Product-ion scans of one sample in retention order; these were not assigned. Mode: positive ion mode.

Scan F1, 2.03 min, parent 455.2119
strong (>30%): 215.140
medium (5-30%): 166.066 195.075 215.051 223.997 263.038 281.104 294.179 335.109 343.983 350.965 360.165 400.123 419.269 422.994 444.882

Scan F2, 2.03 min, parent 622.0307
strong (>30%): 622.029
medium (5-30%): 240.928 279.102 283.035 354.132 357.236 367.115 370.137 377.068 378.088 424.995 455.995 465.491 468.057 508.011 524.277 540.019 543.028 558.020 558.295 560.004 602.011

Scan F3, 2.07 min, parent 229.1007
strong (>30%): 181.098 182.098
medium (5-30%): 174.976

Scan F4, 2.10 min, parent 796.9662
strong (>30%): 188.093 204.089 405.151 566.220 608.228
medium (5-30%): 170.084 218.077 236.073 295.121 386.957 406.155 421.140 422.141 466.564 498.542 590.227 609.222 637.253 670.222 725.183 769.295 794.823

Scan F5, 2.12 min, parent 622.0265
strong (>30%): 622.031
medium (5-30%): 152.116 215.027 246.920 276.119 315.069 332.142 363.996 370.912 375.116 378.024 393.967 416.001 416.973 477.993 496.003 535.246 540.008 541.011 547.885 558.008 577.454

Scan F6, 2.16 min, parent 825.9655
strong (>30%): 825.968
medium (5-30%): 715.239
weak (<5%): 251.082 330.908 400.117 421.155 480.947 544.104 553.991 557.116 563.892 581.951 585.302 601.108 632.903 669.984 690.081 703.430 793.301 821.998 823.003 824.203

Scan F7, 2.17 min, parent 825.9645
strong (>30%): 825.966
medium (5-30%): 188.092 204.086 385.072 388.090 399.877 427.129 478.337 513.091 539.068 581.942 644.021 672.211 684.491 700.146 748.711 822.009 823.022
weak (<5%): 221.033 351.145 387.070 598.180

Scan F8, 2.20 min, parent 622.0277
strong (>30%): 622.023
medium (5-30%): 231.987 274.931 291.949 295.084 297.075 318.144 352.942 356.109 363.120 370.909 379.446 382.205 414.151 417.090 426.000 436.971 475.985 481.973 537.216 540.989 557.988

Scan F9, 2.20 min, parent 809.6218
strong (>30%): 188.090 421.145 608.232
medium (5-30%): 170.085 204.092 206.102 218.060 236.077 338.028 391.168 405.147 406.154 421.180 422.158 423.156 424.152 534.483 574.957 579.209 587.721 679.669 690.042

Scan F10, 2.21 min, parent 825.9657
strong (>30%): 825.970
medium (5-30%): 188.092 215.026 218.062 425.125 437.504 602.077 673.954 823.028
weak (<5%): 251.081 339.005 358.089 419.140 424.168 448.868 465.956 513.602 522.329 630.196 738.313 805.130 822.040

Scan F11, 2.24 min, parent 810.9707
strong (>30%): 188.093 421.140 608.226
medium (5-30%): 170.084 204.086 218.067 219.065 236.083 287.116 391.172 405.145 422.148 423.157 522.460 526.264 553.019 564.081 609.252 610.217 640.026 723.189 807.276

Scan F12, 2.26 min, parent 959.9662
strong (>30%): 957.997
medium (5-30%): 310.107 379.994 385.101 394.953 395.159 413.170 430.406 489.004 493.148 556.105 629.153 647.751 711.684 726.814 736.347 774.256 774.348 788.822 889.274 905.280 922.016

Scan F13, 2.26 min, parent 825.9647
strong (>30%): 825.967
medium (5-30%): 215.034 235.125
weak (<5%): 188.093 309.055 355.029 421.135 428.096 430.114 432.505 440.238 441.462 443.125 478.133 493.168 502.253 569.146 600.690 608.227 660.941 758.941 822.008

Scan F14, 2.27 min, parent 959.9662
strong (>30%): 957.985
medium (5-30%): 218.063 274.092 427.282 477.202 498.652 507.493 511.092 575.640 614.931 625.147 627.173 630.210 670.095 680.997 685.222 686.066 714.236 734.109 816.320 902.081 958.061

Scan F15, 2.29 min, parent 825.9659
strong (>30%): 825.968
medium (5-30%): 200.055 215.131 229.099 258.015 360.078 396.090 405.147 419.003 447.131 507.112 540.193 566.603 581.944 600.182 822.014 823.013
weak (<5%): 236.079 268.966 314.139 474.194 529.190

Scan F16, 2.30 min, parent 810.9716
strong (>30%): 188.091 218.066 405.151 421.145 608.229 609.231
medium (5-30%): 189.095 204.086 219.070 220.074 236.075 388.148 391.175 406.154 422.146 423.163 424.164 626.232
weak (<5%): 494.170 528.079 610.238 691.263

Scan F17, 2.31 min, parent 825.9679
strong (>30%): 825.971
medium (5-30%): 188.087 215.148 216.141 258.003 327.934 391.162 405.160 422.151 426.136 446.504 461.111 572.167 608.223 612.961 628.151 630.203 631.211 646.167 770.089 788.271 822.014

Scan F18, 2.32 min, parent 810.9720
strong (>30%): 188.091 204.086 421.144 423.158 608.227 609.233
medium (5-30%): 186.077 200.052 218.066 236.076 387.138 391.172 405.150 406.163 422.148 424.163 610.235 795.311
weak (<5%): 170.081 189.095 205.090 626.236

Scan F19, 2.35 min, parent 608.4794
strong (>30%): 188.091 200.055 405.151 421.147
medium (5-30%): 170.080 182.051 186.080 204.088 218.064 219.071 236.079 245.075 288.128 348.055 387.148 391.174 406.155 406.242 431.202 445.133 571.070 600.781

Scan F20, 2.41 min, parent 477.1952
strong (>30%): 237.121 263.060 281.075 301.073 378.127 379.139 477.202
medium (5-30%): 218.072 227.102 236.063 245.076 246.151 261.128 265.049 277.087 313.066 317.176 322.215 380.195 395.687 398.206 431.207

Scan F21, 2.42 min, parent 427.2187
strong (>30%): 205.079 215.138
medium (5-30%): 185.098 197.131 205.110 215.029 216.137 225.127 225.156 235.117 238.112 260.053 261.097 281.173 282.063 284.122 322.074 323.209 332.205 336.182 371.156 406.107

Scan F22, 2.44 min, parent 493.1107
strong (>30%): 301.073
medium (5-30%): 173.124 205.080 215.039 216.026 230.071 231.171 232.054 248.095 255.103 280.169 283.153 301.156 302.079 311.195 325.147 332.062 336.129 346.197 366.203 376.122 451.263

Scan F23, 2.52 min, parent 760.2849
strong (>30%): 188.091 204.086 218.064 421.142 608.228
medium (5-30%): 186.077 188.122 189.095 200.060 219.062 220.067 236.074 299.143 405.148 423.159 520.694 551.298 563.018 586.234 609.225 677.210 722.051

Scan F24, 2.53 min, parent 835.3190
strong (>30%): 171.082 188.092 218.063 233.061 292.100 301.069 333.125 356.095 379.138 405.147 422.142 566.242 589.581 609.239 626.789 628.040 712.233 732.066 807.997
medium (5-30%): 351.138 609.601 714.205

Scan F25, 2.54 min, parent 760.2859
strong (>30%): 188.092 204.088 421.145 608.225
medium (5-30%): 171.082 213.128 218.064 236.078 266.089 387.137 391.166 405.148 407.155 420.322 422.143 423.169 487.180 502.116 587.018 609.238 704.325 725.876

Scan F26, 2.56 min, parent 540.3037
strong (>30%): 217.117 223.145 224.146 324.188
medium (5-30%): 195.146 196.151 213.085 239.064 257.112 273.111 280.163 297.205 303.112 313.366 325.180 354.134 355.199 365.219 388.025 395.027 395.483 403.496

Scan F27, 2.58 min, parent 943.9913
strong (>30%): 943.996
medium (5-30%): 170.078 229.075 347.036 384.951 413.158 451.493 480.485 480.994 504.104 504.883 507.497 616.144 663.202 722.784 789.964 811.366 812.688 885.263 902.005 922.030 939.468

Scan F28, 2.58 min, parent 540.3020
strong (>30%): 195.150 223.145 324.189
medium (5-30%): 193.108 212.112 213.082 217.118 218.115 221.028 224.144 225.144 236.116 241.151 251.149 264.101 270.112 306.177 329.023 346.084 421.251 450.016 522.305

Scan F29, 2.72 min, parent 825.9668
strong (>30%): 825.972
medium (5-30%): 212.136 233.124 284.054 413.137 425.060 468.205 470.059 501.148 510.594 524.201 531.717 535.031 558.164 579.019 582.223 676.166 684.800 689.868 693.938 785.930 823.011

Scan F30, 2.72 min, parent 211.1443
strong (>30%): 183.149 211.147
medium (5-30%): 184.150 194.115 209.127
weak (<5%): 200.103

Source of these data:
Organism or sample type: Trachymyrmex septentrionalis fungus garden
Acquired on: maXis
Study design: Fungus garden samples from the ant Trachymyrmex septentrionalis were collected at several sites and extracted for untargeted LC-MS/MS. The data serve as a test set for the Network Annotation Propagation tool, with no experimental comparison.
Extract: dichloromethane/methanol
Material: fungus garden
Method: C18 reversed phase, ESI, maXis Q-TOF
Dataset: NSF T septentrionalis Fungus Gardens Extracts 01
